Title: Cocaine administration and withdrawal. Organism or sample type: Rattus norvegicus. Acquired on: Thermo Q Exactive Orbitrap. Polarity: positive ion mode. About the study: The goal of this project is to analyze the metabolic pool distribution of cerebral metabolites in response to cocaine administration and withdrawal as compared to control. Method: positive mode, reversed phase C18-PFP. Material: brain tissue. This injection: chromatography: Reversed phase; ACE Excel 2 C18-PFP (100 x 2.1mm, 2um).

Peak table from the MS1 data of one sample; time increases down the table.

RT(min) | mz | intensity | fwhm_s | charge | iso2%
2.76 | 555.0 | 6.0e4 | 1 | 1 | -
2.76 | 457.3 | 5.7e4 | 3 | - | -
2.76 | 947.6 | 3.8e4 | 2 | - | -
2.76 | 528.0 | 3.5e4 | 4 | - | -
2.76 | 719.0 | 3.4e4 | 2 | - | -
2.76 | 407.2 | 3.3e4 | 2 | 1 | -
2.76 | 725.3 | 3.0e4 | 4 | - | -
2.76 | 702.5 | 2.5e4 | 4 | - | -
2.76 | 680.1 | 2.4e4 | 2 | - | -
2.77 | 543.6 | 7.0e4 | 3 | - | -
2.77 | 824.1 | 5.3e4 | 4 | - | -
2.77 | 672.5 | 4.8e4 | 2 | - | -
2.77 | 815.0 | 3.6e4 | 3 | 1 | -
2.77 | 527.3 | 3.6e4 | 2 | - | -
2.77 | 696.9 | 3.3e4 | 2 | - | -
2.77 | 349.2 | 3.3e4 | 2 | - | -
2.77 | 595.7 | 2.6e4 | 4 | - | -
2.78 | 655.1 | 9.9e4 | 4 | - | -
2.78 | 765.7 | 5.0e4 | 4 | - | -
2.78 | 537.3 | 4.2e4 | 4 | - | -
2.78 | 396.9 | 4.1e4 | 4 | - | -
2.78 | 823.7 | 3.9e4 | 4 | - | -
2.78 | 708.3 | 3.5e4 | 5 | - | -
2.78 | 340.3 | 3.1e4 | 2 | - | -
2.78 | 853.4 | 2.8e4 | 6 | - | -
2.78 | 678.2 | 2.8e4 | 2 | - | -
2.78 | 594.1 | 2.7e4 | 7 | - | -
2.78 | 493.3 | 2.6e4 | 3 | - | -
2.78 | 572.0 | 2.4e4 | 5 | - | -
2.78 | 549.3 | 2.4e4 | 4 | - | -
2.78 | 562.8 | 2.4e4 | 7 | - | -
2.78 | 824.5 | 5.7e4 | 4 | - | -
2.78 | 396.7 | 5.2e4 | 3 | - | -
2.78 | 989.8 | 4.8e4 | 5 | - | -
2.78 | 740.8 | 4.0e4 | 4 | - | -
2.78 | 643.7 | 4.0e4 | 4 | - | -
2.78 | 555.9 | 3.5e4 | 5 | 1 | -
2.78 | 499.0 | 2.9e4 | 4 | - | -
2.79 | 238.1 | 1.1e5 | 2 | - | -
2.79 | 332.1 | 6.2e4 | 6 | - | -
2.79 | 334.2 | 5.3e4 | 2 | 1 | -
2.79 | 963.7 | 4.8e4 | 2 | - | -
2.79 | 990.2 | 4.3e4 | 7 | - | -
2.79 | 240.2 | 3.9e4 | 2 | - | -
2.79 | 659.8 | 3.8e4 | 4 | - | -
2.79 | 750.7 | 3.5e4 | 2 | - | -
2.79 | 632.6 | 2.6e4 | 3 | - | -
2.79 | 841.5 | 2.6e4 | 3 | - | -
2.79 | 576.7 | 2.5e4 | 4 | - | -
2.79 | 729.7 | 2.4e4 | 3 | - | -
2.79 | 860.1 | 2.4e4 | 2 | - | -
2.80 | 323.1 | 9.3e4 | 2 | 1 | -
2.80 | 653.2 | 5.2e4 | 5 | - | -
2.80 | 790.0 | 4.6e4 | 4 | 1 | -
2.80 | 493.6 | 4.3e4 | 3 | - | -
2.80 | 837.2 | 3.3e4 | 6 | - | -
2.80 | 299.3 | 2.7e4 | 2 | - | -
2.80 | 435.5 | 8.1e4 | 3 | - | -
2.80 | 531.5 | 7.0e4 | 4 | - | -
2.80 | 522.0 | 6.7e4 | 4 | - | -
2.80 | 473.2 | 6.1e4 | 3 | - | -
2.80 | 429.2 | 5.5e4 | 3 | - | -
2.80 | 809.5 | 4.0e4 | 3 | - | -
2.80 | 694.7 | 2.5e4 | 3 | - | -
2.80 | 561.1 | 2.5e4 | 5 | - | -
2.80 | 813.5 | 2.4e4 | 9 | - | -
2.80 | 194.0 | 2.4e4 | 5 | - | -
2.81 | 739.8 | 8.8e4 | 3 | - | -
2.81 | 654.8 | 8.6e4 | 5 | - | -
2.81 | 161.0 | 8.2e4 | 2 | - | -
2.81 | 751.1 | 7.7e4 | 3 | - | -
2.81 | 195.1 | 7.4e4 | 12 | - | -
2.81 | 714.2 | 7.3e4 | 3 | - | -
2.81 | 178.1 | 7.0e4 | 3 | - | -
2.81 | 619.7 | 4.3e4 | 2 | - | -
2.81 | 872.7 | 3.7e4 | 4 | - | -
2.81 | 835.5 | 3.2e4 | 4 | - | -
2.81 | 512.7 | 2.9e4 | 4 | - | -
2.81 | 689.6 | 2.8e4 | 4 | - | -
2.81 | 520.9 | 2.6e4 | 5 | - | -
2.81 | 697.5 | 2.5e4 | 9 | - | -
2.81 | 576.4 | 2.4e4 | 4 | - | -
2.82 | 647.5 | 4.2e4 | 2 | - | -
2.82 | 663.6 | 3.6e4 | 4 | 1 | -
2.82 | 393.2 | 3.4e4 | 2 | - | -
2.82 | 721.5 | 2.9e4 | 1 | - | -
2.82 | 820.1 | 2.9e4 | 4 | - | -
2.82 | 683.9 | 2.6e4 | 6 | 1 | -
2.82 | 371.2 | 5.7e4 | 2 | - | -
2.82 | 733.2 | 5.3e4 | 3 | - | -
2.82 | 982.8 | 4.2e4 | 3 | 1 | -
2.82 | 792.0 | 3.9e4 | 7 | - | -
2.82 | 868.9 | 2.9e4 | 4 | - | -
2.82 | 229.2 | 2.5e4 | 3 | - | -
2.83 | 340.3 | 6.3e4 | 2 | - | -
2.83 | 869.5 | 6.0e4 | 2 | - | -
2.83 | 950.0 | 5.4e4 | 2 | - | -
2.83 | 430.3 | 3.8e4 | 2 | - | -
2.83 | 610.1 | 3.7e4 | 4 | - | -
2.83 | 835.9 | 3.2e4 | 4 | - | -
2.83 | 394.0 | 3.2e4 | 6 | - | -
2.83 | 683.6 | 3.1e4 | 6 | 1 | -
2.83 | 513.4 | 2.9e4 | 4 | - | -
2.83 | 833.9 | 2.7e4 | 2 | - | -
2.83 | 751.6 | 2.7e4 | 7 | - | -
2.83 | 341.3 | 2.6e4 | 4 | - | -
2.83 | 694.2 | 2.5e4 | 3 | - | -
2.83 | 972.1 | 2.5e4 | 6 | - | -
2.83 | 607.2 | 2.5e4 | 5 | - | -
2.83 | 768.0 | 2.5e4 | 4 | - | -
2.83 | 838.3 | 2.4e4 | 4 | - | -
2.84 | 550.3 | 9.7e4 | 3 | - | -
2.84 | 454.4 | 9.0e4 | 2 | - | -
2.84 | 574.4 | 4.5e4 | 2 | - | -
2.84 | 971.7 | 4.5e4 | 4 | - | -
2.84 | 665.7 | 4.5e4 | 3 | - | -
2.84 | 698.4 | 4.3e4 | 1 | - | -
2.84 | 440.6 | 4.0e4 | 2 | - | -
2.84 | 301.2 | 3.9e4 | 2 | - | -
2.84 | 719.4 | 3.4e4 | 3 | - | -
2.84 | 523.1 | 3.1e4 | 3 | - | -
2.84 | 980.8 | 2.9e4 | 2 | - | -
2.84 | 650.3 | 2.8e4 | 5 | - | -
2.84 | 402.3 | 2.5e4 | 5 | - | -
2.84 | 550.7 | 5.0e4 | 2 | 1 | -
2.84 | 709.8 | 4.4e4 | 5 | 1 | -
2.84 | 315.3 | 4.3e4 | 2 | - | -
2.84 | 861.2 | 3.7e4 | 3 | - | -
2.84 | 236.1 | 3.6e4 | 2 | - | -
2.84 | 487.9 | 2.4e4 | 5 | - | -
2.85 | 532.5 | 1.1e5 | 4 | 1 | 26
2.85 | 592.3 | 1.0e5 | 2 | 1 | -
2.85 | 165.5 | 8.9e4 | 4 | - | -
2.85 | 852.7 | 3.7e4 | 1 | - | -
2.85 | 693.4 | 3.6e4 | 2 | - | -
2.85 | 237.2 | 3.1e4 | 3 | - | -
2.85 | 773.7 | 3.0e4 | 3 | - | -
2.85 | 709.2 | 3.0e4 | 5 | - | -
2.85 | 542.7 | 2.6e4 | 3 | - | -
2.85 | 907.3 | 2.4e4 | 4 | - | -
2.86 | 339.2 | 1.1e5 | 2 | - | -
2.86 | 701.9 | 6.2e4 | 2 | 1 | -
2.86 | 426.3 | 5.8e4 | 3 | - | -
2.86 | 333.2 | 5.4e4 | 2 | - | -
2.86 | 276.2 | 3.7e4 | 2 | - | -
2.86 | 461.2 | 2.9e4 | 8 | - | -
2.86 | 507.0 | 2.7e4 | 3 | - | -
2.86 | 271.2 | 5.3e4 | 2 | - | -
2.86 | 774.8 | 5.2e4 | 3 | - | -
2.86 | 846.1 | 4.9e4 | 3 | 1 | -
2.86 | 484.7 | 4.4e4 | 2 | - | -
2.86 | 806.2 | 4.4e4 | 2 | - | -
2.86 | 396.3 | 4.2e4 | 2 | - | -
2.86 | 717.6 | 3.7e4 | 3 | 1 | -
2.86 | 772.4 | 3.5e4 | 4 | - | -
2.86 | 678.3 | 3.5e4 | 3 | - | -
2.86 | 750.7 | 2.9e4 | 2 | - | -
2.86 | 488.9 | 2.9e4 | 2 | - | -
2.86 | 809.9 | 2.6e4 | 3 | - | -
2.86 | 478.7 | 2.5e4 | 3 | - | -
2.86 | 682.2 | 2.4e4 | 2 | - | -
2.87 | 634.7 | 1.1e5 | 3 | - | -
2.87 | 399.2 | 8.7e4 | 2 | 1 | -
2.87 | 526.8 | 7.2e4 | 5 | - | -
2.87 | 475.9 | 7.2e4 | 2 | 1 | -
2.87 | 447.2 | 3.1e4 | 2 | 1 | -
2.87 | 754.8 | 2.9e4 | 2 | - | -
2.87 | 907.9 | 2.5e4 | 3 | - | -
2.88 | 635.0 | 1.2e5 | 3 | 1 | -
2.88 | 622.1 | 3.8e4 | 4 | 1 | -
2.88 | 900.7 | 2.7e4 | 3 | - | -
2.89 | 760.4 | 1.0e5 | 3 | - | -
2.89 | 606.1 | 6.3e4 | 2 | - | -
2.89 | 595.0 | 5.4e4 | 3 | - | -
2.89 | 508.1 | 5.1e4 | 5 | - | -
2.89 | 227.2 | 4.6e4 | 16 | - | -
2.89 | 546.8 | 3.9e4 | 3 | - | -
2.89 | 728.7 | 3.5e4 | 3 | - | -
2.89 | 890.3 | 3.3e4 | 2 | - | -
2.89 | 278.1 | 2.9e4 | 3 | - | -
2.89 | 696.5 | 2.9e4 | 2 | - | -
2.89 | 668.6 | 2.7e4 | 2 | - | -
2.89 | 650.8 | 2.6e4 | 3 | - | -
2.89 | 251.2 | 2.5e4 | 2 | - | -
2.89 | 474.2 | 1.2e5 | 2 | - | -
2.89 | 401.7 | 9.0e4 | 2 | - | -
2.89 | 314.2 | 8.2e4 | 2 | - | -
2.89 | 602.1 | 7.8e4 | 3 | 1 | -
2.89 | 467.5 | 7.2e4 | 2 | - | -
2.89 | 456.6 | 5.4e4 | 3 | 1 | -
2.89 | 792.5 | 4.0e4 | 4 | - | -
2.89 | 645.8 | 3.9e4 | 3 | - | -
2.89 | 241.1 | 3.8e4 | 2 | - | -
2.89 | 761.0 | 3.4e4 | 7 | - | -
2.89 | 692.6 | 3.2e4 | 4 | - | -
2.89 | 860.9 | 2.7e4 | 8 | - | -
2.89 | 455.6 | 2.7e4 | 3 | - | -
2.89 | 608.4 | 2.4e4 | 2 | - | -
2.90 | 445.1 | 1.2e5 | 2 | 1 | -
2.90 | 591.9 | 8.9e4 | 2 | - | -
2.90 | 501.2 | 5.8e4 | 2 | - | -
2.90 | 669.7 | 5.6e4 | 3 | 1 | -
2.90 | 643.0 | 4.0e4 | 3 | - | -
2.90 | 777.7 | 3.5e4 | 1 | - | -
2.90 | 594.0 | 3.2e4 | 3 | - | -
2.90 | 983.2 | 2.9e4 | 3 | 1 | -
2.90 | 682.8 | 2.8e4 | 8 | - | -
2.90 | 940.9 | 2.7e4 | 4 | - | -
2.90 | 999.6 | 2.7e4 | 4 | - | -
2.91 | 500.6 | 9.4e4 | 3 | - | -
2.91 | 972.3 | 8.7e4 | 3 | - | -
2.91 | 468.5 | 8.4e4 | 2 | 1 | -
2.91 | 793.2 | 7.7e4 | 4 | 1 | -
2.91 | 624.1 | 5.8e4 | 4 | 1 | -
2.91 | 851.9 | 3.8e4 | 3 | - | -
2.91 | 662.1 | 3.2e4 | 4 | - | -
2.91 | 941.7 | 3.1e4 | 4 | - | -
2.91 | 705.0 | 2.9e4 | 4 | - | -
2.91 | 831.9 | 2.9e4 | 3 | - | -
2.91 | 830.9 | 2.5e4 | 7 | - | -
2.91 | 935.7 | 2.4e4 | 6 | - | -
2.91 | 780.5 | 2.4e4 | 5 | - | -
2.91 | 574.8 | 4.7e4 | 2 | - | -
2.91 | 546.1 | 3.7e4 | 4 | - | -
2.91 | 505.9 | 3.0e4 | 8 | - | -
2.91 | 645.3 | 2.8e4 | 3 | - | -
2.91 | 981.8 | 2.8e4 | 2 | - | -
2.91 | 566.2 | 2.6e4 | 8 | - | -
2.91 | 658.0 | 2.5e4 | 6 | - | -
2.91 | 330.0 | 2.4e4 | 3 | - | -
2.91 | 106.0 | 2.4e4 | 13 | - | -
2.92 | 557.8 | 3.8e4 | 3 | - | -
2.92 | 837.8 | 3.7e4 | 5 | - | -
2.92 | 768.5 | 3.5e4 | 4 | - | -
2.92 | 695.2 | 2.9e4 | 2 | - | -
2.92 | 772.7 | 2.7e4 | 4 | - | -
2.92 | 494.0 | 2.6e4 | 2 | - | -
2.92 | 739.8 | 2.5e4 | 5 | - | -
2.93 | 567.0 | 6.1e4 | 2 | - | -
2.93 | 743.2 | 5.2e4 | 1 | - | -
2.93 | 649.7 | 4.2e4 | 4 | - | -
2.93 | 822.7 | 4.0e4 | 4 | 1 | -
2.93 | 778.4 | 2.9e4 | 3 | - | -
2.93 | 910.9 | 2.8e4 | 2 | - | -
2.93 | 105.1 | 4.6e4 | 76 | - | -
2.93 | 716.5 | 3.2e4 | 2 | - | -
2.93 | 413.0 | 3.2e4 | 2 | - | -
2.93 | 561.3 | 3.2e4 | 2 | - | -
2.93 | 883.1 | 3.1e4 | 2 | - | -
2.93 | 845.2 | 2.7e4 | 4 | - | -
2.94 | 275.2 | 7.0e4 | 2 | - | -
2.94 | 513.8 | 7.0e4 | 3 | 1 | -
2.94 | 642.5 | 6.9e4 | 4 | - | -
2.94 | 300.2 | 6.2e4 | 2 | - | -
2.94 | 301.3 | 6.0e4 | 2 | - | -
2.94 | 277.2 | 5.7e4 | 3 | - | -
2.94 | 303.4 | 5.7e4 | 3 | - | -
2.94 | 276.1 | 4.5e4 | 2 | - | -
2.94 | 413.8 | 4.2e4 | 2 | - | -
2.94 | 826.9 | 3.6e4 | 4 | - | -
2.94 | 866.0 | 3.4e4 | 2 | - | -
2.94 | 756.3 | 2.9e4 | 4 | - | -
2.94 | 650.3 | 2.8e4 | 2 | - | -
2.94 | 773.4 | 2.8e4 | 6 | - | -
2.94 | 411.9 | 2.5e4 | 2 | - | -
2.95 | 783.9 | 4.9e4 | 3 | - | -
2.95 | 303.8 | 4.3e4 | 2 | - | -
2.95 | 214.0 | 3.7e4 | 3 | - | -
2.95 | 461.6 | 3.0e4 | 3 | - | -
2.95 | 747.7 | 2.9e4 | 4 | - | -
2.95 | 678.9 | 2.7e4 | 7 | - | -
2.95 | 914.6 | 2.6e4 | 3 | - | -
2.95 | 726.7 | 2.6e4 | 3 | - | -
2.95 | 820.3 | 2.4e4 | 3 | - | -
2.95 | 647.7 | 5.6e4 | 5 | - | -
2.95 | 690.2 | 3.1e4 | 4 | - | -
2.95 | 846.6 | 3.1e4 | 3 | - | -
2.95 | 969.0 | 3.1e4 | 3 | - | -
2.95 | 779.9 | 2.8e4 | 2 | - | -
2.95 | 648.3 | 2.6e4 | 4 | - | -
2.95 | 981.3 | 2.4e4 | 4 | - | -
2.95 | 894.3 | 2.4e4 | 4 | 1 | -
2.96 | 142.2 | 9.5e4 | 2 | - | -
2.96 | 588.3 | 7.9e4 | 4 | - | -
2.96 | 212.9 | 6.2e4 | 2 | - | -
2.96 | 437.4 | 5.6e4 | 2 | - | -
2.96 | 585.5 | 5.3e4 | 2 | - | -
2.96 | 775.6 | 4.5e4 | 3 | 1 | -
2.96 | 184.2 | 4.3e4 | 3 | - | -
2.96 | 415.2 | 4.2e4 | 3 | 1 | -
2.96 | 784.4 | 3.9e4 | 2 | - | -
2.96 | 740.3 | 3.6e4 | 2 | - | -
2.96 | 660.0 | 3.4e4 | 6 | - | -
2.96 | 722.3 | 2.8e4 | 7 | - | -
2.96 | 994.2 | 2.5e4 | 2 | - | -
2.97 | 588.0 | 9.1e4 | 4 | - | -
2.97 | 599.0 | 7.3e4 | 5 | - | -
2.97 | 816.6 | 4.9e4 | 2 | - | -
2.97 | 519.9 | 4.6e4 | 2 | 1 | -
2.97 | 614.9 | 4.6e4 | 5 | 1 | -
2.97 | 705.7 | 4.5e4 | 4 | 1 | -
2.97 | 664.1 | 4.4e4 | 4 | - | -
2.97 | 480.4 | 3.6e4 | 3 | - | -
2.97 | 610.3 | 3.2e4 | 3 | - | -
2.97 | 703.7 | 3.1e4 | 3 | - | -
2.97 | 659.4 | 3.1e4 | 3 | - | -
2.97 | 143.2 | 3.0e4 | 44 | - | -
2.97 | 534.5 | 2.8e4 | 2 | - | -
2.97 | 918.0 | 2.7e4 | 6 | - | -
2.97 | 806.1 | 2.6e4 | 4 | - | -
2.97 | 852.3 | 2.5e4 | 4 | - | -
2.97 | 677.8 | 2.4e4 | 5 | - | -
2.97 | 613.1 | 5.2e4 | 6 | - | -
2.97 | 745.8 | 4.5e4 | 3 | 1 | -
2.97 | 605.6 | 4.5e4 | 3 | - | -
2.97 | 754.4 | 4.0e4 | 3 | - | -
2.97 | 663.6 | 4.0e4 | 6 | - | -
2.97 | 774.5 | 3.2e4 | 3 | - | -
2.97 | 597.7 | 3.0e4 | 7 | - | -
2.97 | 734.6 | 2.7e4 | 2 | - | -
2.97 | 812.7 | 2.5e4 | 5 | - | -
2.98 | 95.4 | 1.1e5 | 2 | - | -
2.98 | 638.2 | 6.2e4 | 3 | - | -
2.98 | 729.4 | 5.7e4 | 3 | 1 | -
2.98 | 233.1 | 4.9e4 | 2 | - | -
2.98 | 640.7 | 4.8e4 | 4 | - | -
2.98 | 633.9 | 3.8e4 | 4 | - | -
2.98 | 598.3 | 2.8e4 | 5 | - | -
2.98 | 697.1 | 2.7e4 | 4 | - | -
2.98 | 731.6 | 2.4e4 | 3 | 1 | -
2.98 | 716.5 | 2.4e4 | 3 | - | -
2.99 | 667.1 | 6.2e4 | 2 | 1 | -
2.99 | 973.5 | 6.1e4 | 3 | - | -
2.99 | 666.4 | 5.9e4 | 4 | - | -
2.99 | 850.9 | 5.5e4 | 5 | - | -
2.99 | 210.0 | 5.4e4 | 18 | - | -
2.99 | 511.0 | 5.1e4 | 2 | - | -
2.99 | 729.6 | 4.9e4 | 3 | 1 | -
2.99 | 810.0 | 3.3e4 | 7 | - | -
2.99 | 911.9 | 3.1e4 | 5 | - | -
2.99 | 538.0 | 2.8e4 | 3 | - | -
2.99 | 546.6 | 2.7e4 | 3 | - | -
2.99 | 641.3 | 2.6e4 | 3 | - | -
2.99 | 853.0 | 2.5e4 | 7 | - | -
2.99 | 559.3 | 3.3e4 | 2 | - | -
2.99 | 640.1 | 3.3e4 | 3 | - | -
3.00 | 709.5 | 3.9e4 | 3 | - | -
3.00 | 970.5 | 3.0e4 | 4 | - | -
3.00 | 113.2 | 2.6e4 | 24 | - | -
3.00 | 839.5 | 2.5e4 | 3 | - | -
3.01 | 708.9 | 9.1e4 | 3 | - | -
3.01 | 682.7 | 7.1e4 | 2 | - | -
3.01 | 352.2 | 6.6e4 | 2 | - | -
3.01 | 532.0 | 5.4e4 | 2 | - | -
3.01 | 243.2 | 4.8e4 | 2 | - | -
3.01 | 262.1 | 4.1e4 | 2 | - | -
3.01 | 636.8 | 2.9e4 | 3 | - | -
3.02 | 477.1 | 1.0e5 | 3 | - | -
3.02 | 260.0 | 3.8e4 | 2 | - | -
3.02 | 162.0 | 3.6e4 | 9 | - | -
3.02 | 353.2 | 3.2e4 | 2 | - | -
3.02 | 609.0 | 2.5e4 | 3 | - | -
3.02 | 651.8 | 2.5e4 | 7 | - | -
3.02 | 711.0 | 2.5e4 | 6 | - | -
3.02 | 279.2 | 9.5e4 | 3 | - | -
3.02 | 280.2 | 7.0e4 | 2 | - | -
3.02 | 618.2 | 5.5e4 | 3 | - | -
3.02 | 477.5 | 3.8e4 | 3 | - | -
3.02 | 800.8 | 2.8e4 | 5 | - | -
3.02 | 673.8 | 2.6e4 | 10 | - | -
3.03 | 684.6 | 9.6e4 | 3 | 1 | -
3.03 | 607.1 | 7.2e4 | 3 | 1 | -
3.03 | 617.7 | 6.9e4 | 2 | - | -
3.03 | 661.0 | 4.4e4 | 3 | - | -
3.03 | 754.6 | 3.6e4 | 3 | - | -
3.03 | 602.0 | 3.0e4 | 6 | - | -
3.03 | 926.2 | 3.0e4 | 2 | - | -
3.03 | 329.3 | 2.8e4 | 8 | - | -
3.03 | 801.6 | 2.8e4 | 3 | - | -
3.03 | 317.3 | 2.7e4 | 3 | - | -
3.03 | 318.2 | 2.6e4 | 3 | - | -
3.03 | 639.2 | 2.6e4 | 4 | - | -
3.03 | 333.2 | 2.4e4 | 2 | - | -
3.04 | 216.1 | 8.5e4 | 2 | - | -
3.04 | 476.6 | 4.6e4 | 3 | - | -
3.04 | 662.5 | 3.2e4 | 5 | - | -
3.04 | 613.7 | 3.0e4 | 3 | - | -
3.04 | 590.8 | 2.9e4 | 6 | 1 | -
3.04 | 609.3 | 2.5e4 | 7 | - | -
3.04 | 346.2 | 1.2e5 | 2 | - | -
3.04 | 558.2 | 8.4e4 | 3 | - | -
3.04 | 347.3 | 7.4e4 | 2 | - | -
3.04 | 743.6 | 6.2e4 | 3 | - | -
3.04 | 603.8 | 4.8e4 | 2 | - | -
3.04 | 225.2 | 4.6e4 | 3 | - | -
3.04 | 744.2 | 4.4e4 | 3 | 1 | -
3.04 | 462.2 | 4.3e4 | 3 | 1 | -
3.04 | 348.3 | 4.1e4 | 2 | - | -
3.04 | 229.1 | 4.0e4 | 2 | - | -
3.04 | 349.2 | 3.9e4 | 2 | 1 | -
